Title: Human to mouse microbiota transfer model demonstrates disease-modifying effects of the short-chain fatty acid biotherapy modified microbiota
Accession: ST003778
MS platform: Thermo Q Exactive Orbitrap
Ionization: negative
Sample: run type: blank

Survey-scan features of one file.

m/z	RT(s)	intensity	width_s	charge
491.266	239	4.2e4	67	-
85.029	240	3.4e4	88	-
272.187	241	5.3e4	10	-
92.025	241	4.4e4	34	-
397.859	241	3.5e4	7	-
198.954	242	5.8e4	62	-
212.075	242	4.5e4	28	-
333.207	242	3.5e4	26	-
348.883	244	5.1e4	59	-
462.868	244	3.3e4	35	-
141.092	244	6.8e4	18	-
173.118	244	6.7e4	14	-
105.046	244	3.5e4	13	-
198.150	246	3.5e4	45	-
221.182	248	4.9e4	61	-
234.158	248	3.6e4	25	-
311.892	248	3.4e4	12	-
288.897	249	3.9e4	11	-
211.098	251	3.6e4	75	-
268.203	252	5.6e4	42	-
212.835	252	5.3e4	103	-
368.870	253	3.9e4	28	-
183.139	253	3.3e4	5	-
225.150	254	5.7e4	41	-
127.040	254	3.6e4	107	-
360.887	255	3.4e4	12	-
261.150	256	4.0e4	86	-
115.004	257	4.0e4	16	-
130.041	259	4.8e4	10	-
167.108	259	4.6e4	27	-
203.108	259	3.2e4	24	-
183.103	260	6.5e4	40	-
199.134	260	6.3e4	101	-
426.860	260	3.6e4	35	-
375.869	261	3.8e4	18	-
285.126	261	3.5e4	11	-
127.076	261	3.5e4	75	-
87.045	262	6.8e4	77	-
170.119	263	3.4e4	31	-
249.186	264	3.2e4	45	-
194.082	266	9.7e4	28	-
372.878	266	3.9e4	51	-
305.084	267	3.7e4	46	-
320.896	267	3.2e4	41	-
208.098	268	5.8e4	65	-
197.046	269	3.3e4	113	-
277.181	269	3.3e4	86	-
288.897	270	3.7e4	16	-
107.036	271	1.5e5	5	-
163.062	271	1.4e5	5	-
132.057	271	1.1e5	4	-
136.052	271	1.0e5	4	-
124.052	271	1.0e5	4	-
150.067	271	9.6e4	4	-
122.036	271	8.0e4	4	-
148.051	271	7.3e4	6	-
175.062	271	5.8e4	4	-
245.139	271	4.7e4	14	-
110.036	271	4.3e4	28	-
173.082	271	4.2e4	50	-
177.077	271	4.2e4	43	-
92.025	271	3.5e4	7	-
160.062	271	3.2e4	10	-
238.128	272	8.0e4	16	-
152.072	275	8.6e4	12	-
281.161	275	5.6e4	7	-
532.257	275	5.3e4	11	-
227.093	276	5.2e4	15	-
269.212	276	3.6e4	10	-
236.127	276	3.6e4	10	-
495.292	276	3.4e4	43	-
199.116	277	7.7e4	32	-
149.061	277	7.5e4	8	-
145.123	277	7.4e4	11	-
169.087	277	7.0e4	14	-
193.051	277	6.5e4	8	-
199.097	277	6.0e4	9	-
326.169	277	5.2e4	10	-
155.071	277	4.7e4	11	-
201.077	277	4.0e4	15	-
163.076	277	3.3e4	17	-
171.066	278	1.4e5	8	-
110.025	278	8.6e4	8	-
159.066	278	7.6e4	12	-
241.183	278	6.5e4	7	-
137.024	278	5.4e4	9	-
370.132	278	4.3e4	6	-
121.052	278	4.0e4	6	-
226.108	278	1.1e5	9	-
237.136	278	8.8e4	46	-
143.071	278	8.2e4	11	-
173.118	278	7.4e4	10	-
185.082	278	5.9e4	15	-
140.072	278	4.5e4	13	-
199.061	278	4.4e4	15	-
189.113	278	4.0e4	6	-
131.071	278	4.0e4	6	-
213.077	278	3.6e4	32	-
197.082	278	3.4e4	14	-
233.103	279	1.5e5	5	-
370.234	279	1.2e5	5	-
157.051	279	9.1e4	23	-
243.160	279	8.0e4	4	-
201.113	279	5.8e4	20	-
185.118	279	5.5e4	61	-
241.144	279	5.2e4	9	-
351.218	279	5.0e4	5	-
187.061	279	4.9e4	54	-
225.077	279	3.3e4	41	-
101.061	280	1.5e5	18	-
186.114	280	9.4e4	23	-
261.137	280	9.2e4	9	-
170.082	280	7.3e4	31	-
159.103	280	5.6e4	30	-
225.124	280	3.9e4	8	-
200.129	280	3.5e4	7	-
215.093	281	3.4e4	50	-
158.082	283	3.3e4	68	-
210.078	283	3.3e4	61	-
198.077	284	3.5e4	49	-
503.823	288	3.4e4	11	-
224.068	290	3.6e4	61	-
178.815	290	3.4e4	60	-
217.108	291	3.2e4	10	-
214.145	292	1.1e5	6	-
119.035	292	6.2e4	93	-
145.087	292	5.3e4	9	-
415.182	293	5.8e4	9	-
241.183	293	3.7e4	11	-
393.201	294	1.4e5	10	1
180.958	294	7.3e4	79	-
149.061	294	6.2e4	16	-
535.290	294	3.7e4	7	-
134.865	295	1.5e5	75	-
288.885	295	8.6e4	76	-
134.961	295	4.4e4	61	-
410.825	295	6.3e4	65	-
308.883	295	5.1e4	21	-
303.903	295	4.8e4	32	-
333.884	295	4.1e4	44	-
286.923	295	3.7e4	72	-
434.842	296	1.5e5	82	-
344.854	296	5.3e4	81	-
695.506	296	3.5e4	27	-
306.897	297	7.2e4	82	-
250.921	297	7.1e4	62	-
450.815	298	4.0e4	30	-
170.102	298	4.0e4	79	-
196.936	298	3.4e4	37	-
132.868	299	1.4e5	79	-
246.930	299	7.5e4	78	-
341.869	299	6.0e4	43	-
712.744	299	4.5e4	22	-
299.882	301	4.2e4	52	-
140.966	302	6.2e4	72	-
242.176	303	4.6e4	15	-
169.929	304	3.4e4	109	-
352.864	306	1.1e5	93	-
516.790	307	4.6e4	81	-
136.863	308	5.5e4	69	-
132.057	311	5.6e4	5	-
144.067	315	3.4e4	144	-
369.854	316	3.3e4	16	-
255.901	317	5.2e4	45	-
368.869	318	6.3e4	58	-
361.866	319	5.2e4	35	-
202.083	320	3.4e4	93	-
329.883	320	3.4e4	121	-
223.798	320	3.3e4	55	-
139.007	322	6.4e4	75	-
166.984	322	5.1e4	103	-
622.753	322	3.9e4	65	-
531.809	322	3.3e4	20	-
164.035	324	9.6e4	102	-
675.389	324	6.0e4	54	-
235.905	324	4.5e4	47	-
130.051	324	3.3e4	63	-
425.843	325	5.9e4	27	-
418.865	325	4.4e4	40	-
397.859	327	1.6e5	81	-
170.997	330	5.9e4	81	-
606.781	332	8.2e4	111	-
478.834	332	4.4e4	62	-
414.849	332	4.0e4	32	-
924.672	332	3.8e4	69	-
467.831	333	3.5e4	28	-
292.397	333	3.3e4	29	-
483.946	334	4.2e4	119	-
372.859	335	5.0e4	24	-
492.831	338	3.4e4	25	-
450.844	339	9.2e4	59	-
356.884	339	4.1e4	25	-
564.792	339	3.6e4	28	-
386.868	339	3.5e4	23	-
364.873	340	1.6e5	77	-
447.833	340	3.9e4	49	-
311.892	341	1.5e5	76	-
167.932	341	8.8e4	155	-
470.837	341	5.2e4	28	-
352.894	341	4.7e4	69	-
